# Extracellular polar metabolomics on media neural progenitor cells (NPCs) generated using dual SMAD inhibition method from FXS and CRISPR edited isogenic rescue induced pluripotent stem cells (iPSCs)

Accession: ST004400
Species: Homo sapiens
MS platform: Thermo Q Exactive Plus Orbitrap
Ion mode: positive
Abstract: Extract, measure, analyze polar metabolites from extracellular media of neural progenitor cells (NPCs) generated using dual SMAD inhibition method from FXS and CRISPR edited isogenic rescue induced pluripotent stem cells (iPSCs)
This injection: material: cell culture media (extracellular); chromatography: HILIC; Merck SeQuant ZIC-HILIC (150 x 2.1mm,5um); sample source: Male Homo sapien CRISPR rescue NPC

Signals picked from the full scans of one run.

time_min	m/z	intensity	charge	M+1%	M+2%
1.61	136.056	8.4e4	-	-	-
1.61	142.106	7.8e4	-	-	-
1.61	210.196	7.7e4	-	-	-
1.61	161.128	6.5e4	-	-	-
1.61	205.108	6.2e4	-	-	-
1.61	165.077	5.9e4	-	-	-
1.61	178.108	5.7e4	-	-	-
1.61	113.082	5.5e4	-	-	-
1.61	169.108	5.3e4	-	-	-
1.61	172.112	5.3e4	-	-	-
1.61	223.165	5.2e4	-	-	-
1.61	110.097	5.1e4	-	-	-
1.61	193.154	5.0e4	-	-	-
1.61	257.113	4.9e4	-	-	-
1.61	224.103	4.8e4	-	-	-
1.61	388.341	4.6e4	-	-	-
1.66	204.138	1.4e5	-	-	-
1.66	140.070	1.2e5	-	-	-
1.66	75.056	6.6e4	-	-	-
1.66	186.076	6.4e4	-	-	-
1.66	128.107	6.1e4	-	-	-
1.66	222.149	6.0e4	-	-	-
1.66	150.055	6.0e4	-	-	-
1.66	192.088	6.0e4	-	-	-
1.66	182.165	5.8e4	-	-	-
1.66	174.112	5.6e4	-	-	-
1.66	245.113	5.4e4	-	-	-
1.66	214.143	4.8e4	-	-	-
1.66	73.085	4.2e4	-	-	-
1.69	130.123	3.9e5	-	-	-
1.69	112.040	1.9e5	-	-	-
1.69	199.217	1.7e5	-	-	-
1.69	238.118	6.9e4	-	-	-
1.69	128.090	6.8e4	-	-	-
1.69	160.076	6.1e4	-	-	-
1.69	97.040	5.9e4	-	-	-
1.69	147.091	5.1e4	-	-	-
1.71	136.067	7.9e4	-	-	-
1.71	203.139	5.3e4	-	-	-
1.73	332.331	6.8e4	-	-	-
1.76	225.131	1.2e5	-	-	-
1.76	174.077	6.0e4	-	-	-
1.76	409.271	4.5e4	-	-	-
1.78	212.118	3.2e5	-	-	-
1.78	211.180	1.6e5	-	-	-
1.78	178.133	1.2e5	-	-	-
1.78	178.115	1.2e5	-	-	-
1.78	118.082	1.1e5	-	-	-
1.78	182.190	8.9e4	-	-	-
1.78	122.077	7.1e4	-	-	-
1.78	179.119	6.3e4	-	-	-
1.78	226.118	6.0e4	-	-	-
1.78	228.134	6.0e4	-	-	-
1.78	223.165	4.9e4	-	-	-
1.81	776.231	8.9e4	-	-	-
1.81	208.022	8.6e4	-	-	-
1.81	130.106	5.3e4	-	-	-
1.81	432.280	4.6e4	-	-	-
1.83	628.194	1.2e5	-	-	-
1.83	350.206	1.1e5	-	-	-
1.83	290.189	1.0e5	-	-	-
1.83	702.212	9.6e4	-	-	-
1.83	143.039	4.8e4	-	-	-
1.85	371.101	1.1e5	-	-	-
1.85	223.064	8.6e4	-	-	-
1.85	554.175	7.2e4	-	-	-
1.88	300.199	1.7e5	-	-	-
1.88	420.332	1.4e5	-	-	-
1.88	693.454	1.0e5	-	-	-
1.90	487.268	4.7e5	1	27	-
1.90	752.516	4.1e5	1	40	-
1.90	796.542	2.0e5	1	52	-
1.90	840.568	1.4e5	-	-	-
1.90	685.392	1.2e5	-	-	-
1.90	597.339	1.1e5	-	-	-
1.90	378.212	1.1e5	-	-	-
1.90	473.327	7.9e4	-	-	-
1.93	293.191	3.4e5	2	33	-
1.93	494.370	2.8e5	-	-	-
1.93	400.306	2.8e5	-	-	-
1.93	421.317	1.6e5	-	-	-
1.93	756.490	1.1e5	-	-	-
1.93	641.366	1.1e5	-	-	-
1.93	742.935	8.4e4	-	-	-
1.93	570.386	6.7e4	-	-	-
1.95	759.492	1.3e5	-	-	-
1.95	729.476	1.2e5	-	-	-
1.95	356.279	1.1e5	-	-	-
1.95	726.474	9.3e4	-	-	-
1.97	267.123	3.2e5	-	-	-
1.97	121.065	2.9e5	-	-	-
1.97	119.086	2.5e5	-	-	-
1.97	741.484	1.8e5	-	-	-
1.97	748.487	1.4e5	-	-	-
1.97	758.493	1.4e5	-	-	-
1.97	721.471	1.4e5	-	-	-
1.97	730.476	1.3e5	-	-	-
1.97	713.465	1.3e5	-	-	-
1.97	781.510	1.3e5	-	-	-
1.97	727.019	1.2e5	-	-	-
1.97	704.460	1.1e5	-	-	-
1.97	171.138	1.1e5	-	-	-
1.97	703.459	1.1e5	-	-	-
1.97	737.393	1.0e5	-	-	-
1.97	741.393	9.4e4	-	-	-
1.97	369.170	9.0e4	-	-	-
1.97	738.482	8.1e4	-	-	-
1.97	731.558	8.0e4	-	-	-
1.97	135.081	7.1e4	-	-	-
1.97	733.388	7.0e4	-	-	-
1.97	729.059	6.0e4	-	-	-
1.97	123.117	5.3e4	-	-	-
2.00	243.183	4.3e5	2	26	-
2.00	118.065	1.8e5	-	-	-
2.00	765.496	1.4e5	-	-	-
2.00	720.469	1.2e5	-	-	-
2.00	685.032	1.2e5	-	-	-
2.00	716.467	1.2e5	-	-	-
2.00	724.472	1.1e5	-	-	-
2.00	719.466	1.1e5	-	-	-
2.00	725.564	1.1e5	-	-	-
2.00	281.101	1.0e5	-	-	-
2.00	634.402	1.0e5	-	-	-
2.00	720.105	1.0e5	-	-	-
2.00	714.924	9.6e4	-	-	-
2.00	697.370	8.1e4	-	-	-
2.00	792.513	8.1e4	-	-	-
2.00	769.412	7.9e4	-	-	-
2.00	99.044	7.5e4	-	-	-
2.00	719.302	6.2e4	-	-	-
2.02	719.387	2.1e5	1	57	39
2.02	744.483	1.3e5	2	53	-
2.02	725.471	1.3e5	-	-	-
2.02	776.415	1.2e5	-	-	-
2.02	692.368	1.1e5	-	-	-
2.02	711.464	1.1e5	-	-	-
2.02	692.451	1.1e5	-	-	-
2.02	709.541	9.3e4	-	-	-
2.02	728.974	9.0e4	-	-	-
2.02	739.479	8.4e4	-	-	-
2.02	195.138	7.3e4	-	-	-
2.02	724.294	7.0e4	-	-	-
2.02	590.375	6.8e4	-	-	-
2.02	546.348	6.8e4	-	-	-
2.02	722.886	6.6e4	-	-	-
2.05	745.484	2.2e5	-	-	-
2.05	769.499	1.5e5	-	-	-
2.05	753.488	1.4e5	-	-	-
2.05	717.470	1.2e5	-	-	-
2.05	768.500	1.2e5	-	-	-
2.05	316.212	1.1e5	-	-	-
2.05	111.081	1.0e5	-	-	-
2.05	716.552	9.9e4	-	-	-
2.05	771.501	9.6e4	-	-	-
2.05	721.556	8.9e4	-	-	-
2.05	747.237	6.8e4	-	-	-
2.07	255.159	1.1e5	-	-	-
2.07	736.479	9.1e4	-	-	-
2.07	721.629	9.0e4	-	-	-
2.07	121.101	8.5e4	-	-	-
2.07	211.133	6.8e4	-	-	-
2.10	240.180	2.0e5	-	-	-
2.10	228.196	1.8e5	-	-	-
2.10	332.279	1.5e5	-	-	-
2.10	113.060	1.1e5	-	-	-
2.10	95.086	1.0e5	-	-	-
2.10	735.479	9.7e4	-	-	-
2.10	725.304	7.6e4	-	-	-
2.10	743.648	6.9e4	-	-	-
2.10	167.107	5.3e4	-	-	-
2.12	97.065	1.5e5	-	-	-
2.12	109.101	9.1e4	-	-	-
2.12	101.060	7.5e4	-	-	-
2.14	123.081	3.2e5	-	-	-
2.14	465.285	2.0e5	2	39	-
2.14	489.314	1.2e5	-	-	-
2.14	487.298	1.2e5	-	-	-
2.14	737.478	1.2e5	-	-	-
2.14	824.483	1.1e5	-	-	-
2.14	190.126	1.1e5	-	-	-
2.14	169.086	9.0e4	-	-	-
2.17	421.259	2.8e5	2	49	-
2.17	443.272	2.7e5	2	56	-
2.17	399.246	2.5e5	2	34	-
2.17	401.261	1.5e5	-	-	-
2.17	379.248	1.4e5	-	-	-
2.17	740.462	1.4e5	-	-	-
2.17	423.274	1.3e5	-	-	-
2.17	115.076	1.1e5	-	-	-
2.17	601.372	1.1e5	-	-	-
2.17	509.311	8.3e4	-	-	-
2.17	137.096	5.5e4	-	-	-
2.19	782.473	3.7e5	2	51	-
2.19	736.432	3.5e5	1	40	-
2.19	696.436	2.4e5	1	43	-
2.19	780.458	2.2e5	-	-	-
2.19	527.660	2.1e5	-	-	-
2.19	377.233	1.5e5	-	-	-
2.19	445.288	1.3e5	-	-	-
2.19	200.164	1.1e5	-	-	-
